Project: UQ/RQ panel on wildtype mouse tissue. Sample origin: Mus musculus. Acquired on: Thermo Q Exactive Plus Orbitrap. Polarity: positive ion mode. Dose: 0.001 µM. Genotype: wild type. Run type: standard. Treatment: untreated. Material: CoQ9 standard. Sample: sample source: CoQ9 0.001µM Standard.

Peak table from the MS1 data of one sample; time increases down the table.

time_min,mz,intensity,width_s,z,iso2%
9.63,674.5,1.4e4,4,-,-
9.63,618.6,1.0e4,3,-,-
9.63,807.6,1.0e4,12,-,-
9.63,958.7,1.0e4,1,-,-
9.63,632.6,2.0e4,5,-,-
9.63,714.7,1.2e4,4,-,-
9.63,874.8,1.0e4,3,-,-
9.63,860.7,9.6e3,5,-,-
9.63,964.7,9.4e3,1,-,-
9.63,610.6,2.1e4,1,-,-
9.63,716.6,1.5e4,5,-,-
9.63,888.7,1.3e4,2,-,-
9.63,610.2,9.4e3,2,-,-
9.63,853.7,9.2e3,2,-,-
9.63,682.8,9.2e3,2,-,-
9.63,680.5,5.8e4,14,-,-
9.63,696.6,2.2e4,2,-,-
9.63,628.5,2.0e4,3,-,-
9.63,642.5,1.7e4,4,-,-
9.63,825.6,1.7e4,3,-,-
9.63,829.6,1.5e4,2,-,-
9.63,661.5,1.2e4,2,-,-
9.63,805.6,9.8e3,4,-,-
9.64,686.5,1.2e4,2,1,-
9.64,665.5,3.2e4,4,-,-
9.64,659.5,1.5e4,2,-,-
9.64,743.5,9.2e3,1,-,-
9.64,773.6,1.5e4,1,-,-
9.64,782.7,9.3e3,12,-,-
9.64,700.6,9.2e3,5,-,-
9.65,668.6,2.7e4,1,-,-
9.65,696.6,2.1e4,1,1,-
9.65,605.4,1.7e4,5,-,-
9.65,646.8,1.4e4,1,-,-
9.65,661.5,1.1e4,3,-,-
9.65,829.6,1.1e4,1,-,-
9.65,817.6,1.0e4,4,-,-
9.65,632.7,1.4e4,1,-,-
9.66,620.4,3.6e4,1,-,-
9.66,638.6,1.5e4,2,-,-
9.66,611.6,1.4e4,3,-,-
9.66,646.8,1.2e4,1,-,-
9.66,970.7,1.0e4,4,-,-
9.66,878.7,9.8e3,4,-,-
9.66,862.7,9.1e3,4,-,-
9.66,771.6,1.2e4,2,-,-
9.66,971.7,1.0e4,8,-,-
9.66,888.7,1.3e4,2,-,-
9.67,629.5,1.8e4,1,-,-
9.67,962.7,1.1e4,11,-,-
9.67,642.5,1.3e4,2,1,-
9.67,669.6,1.4e4,16,-,-
9.67,698.8,9.7e3,2,-,-
9.68,628.5,2.0e4,4,-,-
9.68,641.4,1.5e4,3,-,-
9.68,657.5,1.5e4,2,-,-
9.68,620.4,4.0e4,1,-,-
9.68,625.4,2.5e4,1,-,-
9.68,660.5,1.2e4,2,-,-
9.68,668.6,2.8e4,2,-,-
9.68,659.5,1.1e4,2,-,-
9.68,973.7,9.2e3,3,-,-
9.69,943.7,2.2e4,3,-,-
9.69,857.7,2.2e4,2,-,-
9.69,638.6,1.7e4,1,-,-
9.69,757.6,1.4e4,1,-,-
9.69,646.8,1.2e4,1,-,-
9.69,643.5,1.1e4,8,-,-
9.69,667.4,1.0e4,3,-,-
9.69,682.8,1.0e4,2,-,-
9.69,641.4,1.6e4,2,-,-
9.69,631.6,1.3e4,1,-,-
9.69,843.7,1.0e4,2,-,-
9.69,615.6,6.6e4,3,-,-
9.69,610.6,2.6e4,1,-,-
9.69,841.7,2.0e4,3,-,-
9.69,808.6,2.1e4,1,-,-
9.69,704.5,9.7e3,2,-,-
9.70,614.7,3.6e4,1,1,-
9.70,601.5,2.6e4,2,1,-
9.70,608.4,1.9e4,1,-,-
9.70,651.4,1.5e4,3,-,-
9.70,890.7,1.3e4,1,-,-
9.70,614.6,2.5e4,1,1,-
9.70,619.4,1.0e4,3,-,-
9.70,652.4,2.4e4,1,1,-
9.70,816.6,1.8e4,2,-,-
9.70,914.8,1.7e4,1,-,-
9.70,866.7,1.5e4,4,-,-
9.70,900.7,1.2e4,3,-,-
9.71,910.7,3.4e4,1,-,-
9.71,648.6,2.3e4,1,1,-
9.71,840.7,2.2e4,3,-,-
9.71,768.5,1.9e4,1,1,-
9.71,650.4,1.8e4,1,-,-
9.71,604.5,1.8e4,4,1,-
9.71,622.7,1.7e4,1,-,-
9.71,686.4,1.6e4,1,1,-
9.71,621.4,1.3e4,1,-,-
9.71,605.5,1.3e4,2,-,-
